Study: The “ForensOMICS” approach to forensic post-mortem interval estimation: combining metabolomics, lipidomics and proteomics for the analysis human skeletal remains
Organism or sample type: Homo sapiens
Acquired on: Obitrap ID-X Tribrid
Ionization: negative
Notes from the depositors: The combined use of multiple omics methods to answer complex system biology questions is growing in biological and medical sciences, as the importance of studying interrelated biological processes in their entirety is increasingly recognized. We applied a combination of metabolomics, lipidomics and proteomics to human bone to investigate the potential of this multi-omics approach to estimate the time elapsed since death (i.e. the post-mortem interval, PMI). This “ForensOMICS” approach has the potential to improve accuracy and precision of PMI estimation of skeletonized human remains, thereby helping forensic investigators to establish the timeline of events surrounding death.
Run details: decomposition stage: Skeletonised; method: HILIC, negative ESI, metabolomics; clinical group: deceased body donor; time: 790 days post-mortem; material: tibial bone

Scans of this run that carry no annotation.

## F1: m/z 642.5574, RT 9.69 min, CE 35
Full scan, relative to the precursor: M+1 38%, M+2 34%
+++ (>25%): 174.9555 305.1397 316.8233 459.8662 464.2732 506.3212 578.4592 596.3714
++ (5-25%): 148.8122 252.2526 255.8033 289.8260 380.7968 454.7293 638.9368

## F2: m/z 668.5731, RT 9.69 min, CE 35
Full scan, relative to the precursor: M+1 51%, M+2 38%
+++ (>25%): 87.9694 90.9842 252.8829 316.1514 341.2372 423.2426 427.7339 433.0748 543.2872 569.4261

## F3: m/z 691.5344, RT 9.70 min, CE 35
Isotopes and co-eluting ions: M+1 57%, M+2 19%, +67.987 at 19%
+++ (>25%): 628.5206 646.5309
+ (<5%): 646.6029

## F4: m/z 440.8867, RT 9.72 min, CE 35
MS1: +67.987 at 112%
+++ (>25%): 146.9604 174.9551 304.9124
++ (5-25%): 95.0499 100.9522 104.0346 107.9091 199.8763 248.9097
+ (<5%): 68.0282 85.9934 92.9635 107.1449

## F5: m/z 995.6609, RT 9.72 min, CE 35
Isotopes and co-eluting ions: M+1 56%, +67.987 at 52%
+++ (>25%): 112.9848 146.0673 146.9547 184.0855 192.1168 296.1805 379.3366 529.9948 799.6628
++ (5-25%): 107.1149 120.0879 124.9407 124.9565 127.8438

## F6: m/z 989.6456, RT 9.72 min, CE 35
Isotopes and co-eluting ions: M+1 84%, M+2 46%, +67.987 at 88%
+++ (>25%): 146.9603 174.9548 264.8782 323.1425 333.2093 410.8566 536.8489 658.8385 943.7818
++ (5-25%): 113.9747 142.0339 146.9477 168.0177 197.0343 199.7877 212.7696 383.8665

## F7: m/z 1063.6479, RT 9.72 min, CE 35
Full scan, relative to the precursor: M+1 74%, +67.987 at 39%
+++ (>25%): 112.9849 199.7926 266.2872 410.3853 651.1359 722.2957 725.1686 746.8638 930.9507

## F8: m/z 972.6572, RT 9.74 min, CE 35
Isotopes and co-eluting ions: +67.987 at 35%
+++ (>25%): 551.6509 655.8132 777.5479 795.5592 829.3892 909.6522
++ (5-25%): 125.0658 130.8500 131.8886 172.0556 172.1149 323.7277 456.8722 800.3946

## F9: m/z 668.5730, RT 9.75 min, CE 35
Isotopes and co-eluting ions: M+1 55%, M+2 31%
+++ (>25%): 98.0502 106.0987 112.8420 145.8381 152.0324 157.0095 178.1354 247.9651 404.4514 517.4782 558.3061

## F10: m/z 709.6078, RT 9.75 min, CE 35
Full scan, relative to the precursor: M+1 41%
+++ (>25%): 107.3076 147.3035 147.3132 147.3222 147.3324 173.4021 173.4117
++ (5-25%): 82.5990 98.2861 107.1071 110.2632 140.2230 147.2955 226.6658 239.1724

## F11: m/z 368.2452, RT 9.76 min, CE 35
+++ (>25%): 188.9682 224.0762 243.9763 296.0976 324.0922 358.2192
++ (5-25%): 125.1179

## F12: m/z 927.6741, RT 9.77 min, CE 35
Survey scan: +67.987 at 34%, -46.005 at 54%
+++ (>25%): 109.0575 112.9849 142.9465 272.9781 354.8629 366.1253

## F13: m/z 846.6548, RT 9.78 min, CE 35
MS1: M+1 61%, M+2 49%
+++ (>25%): 846.6568
++ (5-25%): 98.0427 196.0871 266.0493 279.0438 344.9779 425.6566 510.7318 529.4940 558.7035 590.8345

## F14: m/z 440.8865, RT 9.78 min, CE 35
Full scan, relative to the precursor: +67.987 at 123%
+++ (>25%): 146.9604 174.9551 304.9126
++ (5-25%): 198.0415 257.0945 369.4288
+ (<5%): 69.0687 162.1796 247.2939

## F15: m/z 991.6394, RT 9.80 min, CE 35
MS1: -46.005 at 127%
+++ (>25%): 112.9848 117.1130 133.1731 135.9435 140.8529 173.0659 177.9795 178.1530 179.0411 239.8930 249.0550 294.9064 309.9612 541.4433 571.4457 648.7975 851.1089 962.9842

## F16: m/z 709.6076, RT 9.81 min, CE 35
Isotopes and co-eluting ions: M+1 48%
+++ (>25%): 89.9707 112.9855 126.0356 233.1317

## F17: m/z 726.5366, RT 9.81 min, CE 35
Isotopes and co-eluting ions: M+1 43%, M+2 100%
+++ (>25%): 112.9856 151.1729 213.1846 379.4179 467.3895
++ (5-25%): 116.8492 131.1025 168.8052

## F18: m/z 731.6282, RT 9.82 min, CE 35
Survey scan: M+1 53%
+++ (>25%): 84.0091 462.2884 463.2905 553.3399 595.3874 646.6155 685.4382
++ (5-25%): 376.2435 390.3743 552.3373 589.8552 594.3867

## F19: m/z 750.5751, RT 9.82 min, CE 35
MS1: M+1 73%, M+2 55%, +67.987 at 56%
+++ (>25%): 102.9561 689.5627
++ (5-25%): 89.9541 102.9593 125.0689 152.0197 213.0164 235.0915 262.0201 306.7708

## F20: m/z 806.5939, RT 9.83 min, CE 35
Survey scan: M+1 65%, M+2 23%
+++ (>25%): 100.9330 158.9746 628.5208 760.6169
++ (5-25%): 115.9200 627.5181

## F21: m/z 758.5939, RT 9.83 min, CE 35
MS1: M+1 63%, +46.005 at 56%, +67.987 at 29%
+++ (>25%): 110.9750
++ (5-25%): 159.0054 264.1931 265.3214 330.2896 375.7216 460.0435 580.3619 605.9084 712.4557
+ (<5%): 96.8805 105.0586 108.1232 115.0014

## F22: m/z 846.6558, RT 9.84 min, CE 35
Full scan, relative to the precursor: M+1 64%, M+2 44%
+++ (>25%): 846.6551
++ (5-25%): 101.9540 115.9502 151.9865 305.2734 348.8658 613.4762 621.9738 635.9643 713.8842

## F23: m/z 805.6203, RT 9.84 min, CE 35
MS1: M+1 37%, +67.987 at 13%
+++ (>25%): 100.9329 115.9199 158.9745 159.9748 628.5203 629.5224 630.5212 762.6164
++ (5-25%): 92.9273 101.9331 102.9313 116.9201 117.9183 160.9727 223.1991 272.9418 524.2604 672.3568 701.5422 762.4258
+ (<5%): 89.1199

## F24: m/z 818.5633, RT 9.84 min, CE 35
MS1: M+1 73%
+++ (>25%): 102.9561 158.2084 363.1829 429.8052 778.6022 805.3622
++ (5-25%): 93.9673 99.0877 158.8365 244.9016 276.3059

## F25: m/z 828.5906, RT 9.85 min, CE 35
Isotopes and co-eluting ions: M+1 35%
+++ (>25%): 112.9849
++ (5-25%): 119.9048 123.8700 145.9881 180.9717 404.0879 428.8140 456.1482 461.0411 702.1609 713.7260 769.8335
+ (<5%): 88.0175 92.0711

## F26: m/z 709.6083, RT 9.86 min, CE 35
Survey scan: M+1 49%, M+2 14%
+++ (>25%): 112.9856 126.8711 368.3120 427.9314 605.9999

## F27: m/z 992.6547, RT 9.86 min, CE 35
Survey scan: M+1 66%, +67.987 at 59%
+++ (>25%): 112.9853 124.8939 125.0970 186.9775 202.1590 272.7119 286.1837 309.3842 321.9868 414.2177 574.1978 812.6975

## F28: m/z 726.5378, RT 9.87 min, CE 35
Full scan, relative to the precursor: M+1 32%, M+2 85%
+++ (>25%): 104.9536 112.9857 196.9009 286.3055 326.9316 353.1544 378.3302 439.2369 440.8631 452.4427 490.9057 680.6205

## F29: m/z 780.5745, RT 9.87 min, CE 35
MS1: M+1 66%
+++ (>25%): 100.9329 115.9199 158.9745
++ (5-25%): 174.9550 213.9874 304.9123 372.9016 695.3639
+ (<5%): 106.1016 112.0218 132.9814 152.9403 170.9692 292.8698 659.9512

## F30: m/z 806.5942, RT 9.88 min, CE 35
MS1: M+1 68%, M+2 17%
+++ (>25%): 100.9330 158.9746 628.5208 760.6170
++ (5-25%): 115.9200 627.5179
+ (<5%): 610.5073

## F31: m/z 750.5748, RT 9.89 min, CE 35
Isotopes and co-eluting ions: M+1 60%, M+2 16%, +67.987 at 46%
+++ (>25%): 102.9560 425.0129
++ (5-25%): 102.9595 120.9574 128.9583 141.8307 161.8351

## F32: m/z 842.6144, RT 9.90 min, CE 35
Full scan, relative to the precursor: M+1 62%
+++ (>25%): 100.9329 115.9200 158.9745 304.9126 706.4995 778.5450 796.5616
++ (5-25%): 100.0779 147.1879 173.0605 174.9551 197.8504 208.9706 295.9359 306.9070 451.3256 551.4639

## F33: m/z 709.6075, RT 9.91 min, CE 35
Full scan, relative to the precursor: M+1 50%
+++ (>25%): 82.8888 112.9853 125.0976 142.0117 288.0428 338.3784 365.7828 417.4326 563.6362 671.5389

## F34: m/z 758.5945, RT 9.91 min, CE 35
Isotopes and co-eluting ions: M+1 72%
+++ (>25%): 110.9749 580.3666
++ (5-25%): 121.9344 135.0114 137.0266 139.1425 154.8331 165.8618 234.0246 238.1734 253.9951 310.7617

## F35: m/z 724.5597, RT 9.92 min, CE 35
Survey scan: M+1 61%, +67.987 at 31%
+++ (>25%): 104.9538 112.9857 212.9744 477.9143 552.3826

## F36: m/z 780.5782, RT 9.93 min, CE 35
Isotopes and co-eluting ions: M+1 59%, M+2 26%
+++ (>25%): 100.9330 115.9200 158.9745
++ (5-25%): 101.9329 118.1186 120.1370 121.9869 141.8232 153.9302 159.1444 159.9746 291.8235 511.2246 546.8669
+ (<5%): 90.0369 113.9719

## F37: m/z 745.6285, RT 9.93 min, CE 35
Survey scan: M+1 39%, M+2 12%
+++ (>25%): 88.9457 230.8187 234.1893 237.0390 305.1564 321.3090 371.9590 622.1427

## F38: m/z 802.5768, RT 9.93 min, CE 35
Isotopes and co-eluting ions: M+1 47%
+++ (>25%): 112.9849
++ (5-25%): 87.8825 103.9084 106.8775 143.0981 191.9299 295.2411 374.7125 398.0807 413.1480 416.3799

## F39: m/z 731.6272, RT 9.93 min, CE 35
+++ (>25%): 463.2895 553.3403 595.3887 685.4371 685.6472
++ (5-25%): 84.0090 128.9330 132.0589 150.1357 171.1745 240.2104 353.7209 372.9861 459.1087 462.2863 521.2975 552.3365 606.6404 646.6173

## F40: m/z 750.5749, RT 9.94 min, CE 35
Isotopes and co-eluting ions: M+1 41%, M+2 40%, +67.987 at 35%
+++ (>25%): 102.9561 171.1673 222.2054 296.9096 312.8988 353.1171 399.0070 560.4998 723.3600

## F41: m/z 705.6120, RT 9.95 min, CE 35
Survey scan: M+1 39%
+++ (>25%): 84.0090 282.9541 289.7498 355.7620 551.7850 620.6013

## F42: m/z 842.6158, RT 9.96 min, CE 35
+++ (>25%): 100.9329 706.4987 778.5449 796.5615
++ (5-25%): 91.9257 100.9364 107.0674 139.8280 223.7506 238.9110 274.2102 307.8949 328.7800 643.1382 700.6901

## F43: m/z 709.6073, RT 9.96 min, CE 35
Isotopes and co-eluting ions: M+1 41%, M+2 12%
+++ (>25%): 86.0327 93.0066 112.9855 151.9859 230.1178 329.9128 397.1769 437.3487

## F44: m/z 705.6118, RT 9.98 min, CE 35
+++ (>25%): 304.9142 660.6321
++ (5-25%): 125.0991 174.9557 298.1085 376.9791 390.3749 434.8715 435.3289 437.2123 488.3492 641.3564

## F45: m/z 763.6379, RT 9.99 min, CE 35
+++ (>25%): 627.5175 717.5672
++ (5-25%): 701.5360 727.6617
+ (<5%): 699.5567

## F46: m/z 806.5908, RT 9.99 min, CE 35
+++ (>25%): 627.5178 628.5206 760.6169
++ (5-25%): 100.9328 158.9743
+ (<5%): 115.9198

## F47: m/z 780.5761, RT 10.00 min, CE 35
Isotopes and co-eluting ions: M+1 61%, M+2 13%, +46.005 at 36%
+++ (>25%): 100.9329 115.9200 135.9192 158.9743 236.0346 293.2216 304.9118 314.9959 337.3442 364.0875 423.1487 506.4566
++ (5-25%): 92.9349 99.1118 103.8988 125.0082

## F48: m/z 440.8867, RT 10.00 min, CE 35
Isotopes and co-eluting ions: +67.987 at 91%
+++ (>25%): 146.9604 174.9551 304.9125
++ (5-25%): 158.8238 356.3139
+ (<5%): 88.9757 97.9496

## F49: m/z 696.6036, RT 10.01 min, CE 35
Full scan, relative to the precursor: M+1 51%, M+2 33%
+++ (>25%): 167.0737 315.9463 404.7467 527.3325 696.6027

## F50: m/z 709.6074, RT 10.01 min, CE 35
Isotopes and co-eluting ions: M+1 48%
+++ (>25%): 102.9693 112.9855 222.8631 238.7522 254.2412 487.1509 640.2039 657.5529

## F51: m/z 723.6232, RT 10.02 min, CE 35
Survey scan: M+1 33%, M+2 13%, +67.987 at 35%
+++ (>25%): 95.1080 223.7707 246.8455 267.8732 372.0948 650.4137 658.5712 681.1870 690.0320

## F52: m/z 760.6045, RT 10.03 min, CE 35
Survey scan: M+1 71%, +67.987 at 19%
+++ (>25%): 112.9849
++ (5-25%): 114.0685 114.8762 125.1360 137.9683 212.7664 230.9207 335.0392 584.6954 628.5201 734.3882
+ (<5%): 109.0191

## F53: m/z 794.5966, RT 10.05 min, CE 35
+++ (>25%): 100.9332 112.9737 115.9200 120.0021 125.0690 158.9747 179.8761 192.0159 292.9142 620.6517

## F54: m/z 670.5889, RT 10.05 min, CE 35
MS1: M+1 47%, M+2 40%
+++ (>25%): 121.0567 125.0533 127.9483 237.7475 281.0460 670.5880

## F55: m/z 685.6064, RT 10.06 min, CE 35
+++ (>25%): 102.9559 112.9846 192.0811 464.1133 507.3172 547.5540 639.4137 685.6073

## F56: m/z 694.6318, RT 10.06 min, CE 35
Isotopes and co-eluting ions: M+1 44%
+++ (>25%): 650.6334
++ (5-25%): 125.0987 169.1516 185.0633 543.9681

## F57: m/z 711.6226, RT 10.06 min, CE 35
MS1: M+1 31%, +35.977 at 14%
+++ (>25%): 86.9107 87.9998 91.9586 113.9806 682.1187 690.6839

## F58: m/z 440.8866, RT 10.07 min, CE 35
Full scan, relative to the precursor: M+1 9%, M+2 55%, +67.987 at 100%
+++ (>25%): 146.9604 174.9550 304.9124
++ (5-25%): 178.9483 253.9754
+ (<5%): 122.1105 174.7936 185.2134 261.8905 271.0129 274.8948 280.3176

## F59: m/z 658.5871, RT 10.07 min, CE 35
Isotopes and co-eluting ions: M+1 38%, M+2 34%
+++ (>25%): 480.2951 612.3916
++ (5-25%): 375.2376 462.2854
+ (<5%): 81.0057 581.2341 612.4416 658.5893

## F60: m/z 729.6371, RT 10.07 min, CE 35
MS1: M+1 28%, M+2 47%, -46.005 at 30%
+++ (>25%): 83.0832 100.1059 187.1751 381.2829 414.8835 463.8986 630.2424 683.6393

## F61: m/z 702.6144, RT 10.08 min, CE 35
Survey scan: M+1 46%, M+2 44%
+++ (>25%): 125.1606 366.0029 620.8957 702.6203
++ (5-25%): 145.0965 164.9272 172.8266 226.1100 249.7332 438.3383

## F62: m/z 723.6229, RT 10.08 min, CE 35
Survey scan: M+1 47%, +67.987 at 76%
+++ (>25%): 136.1387 166.9842 194.9659 283.8539 296.7916 328.6783 390.2489

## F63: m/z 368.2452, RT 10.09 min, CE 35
+++ (>25%): 104.9936 125.0293 125.1489 179.9455 288.2116 296.0959 324.0919 325.0771 336.1399 338.2404
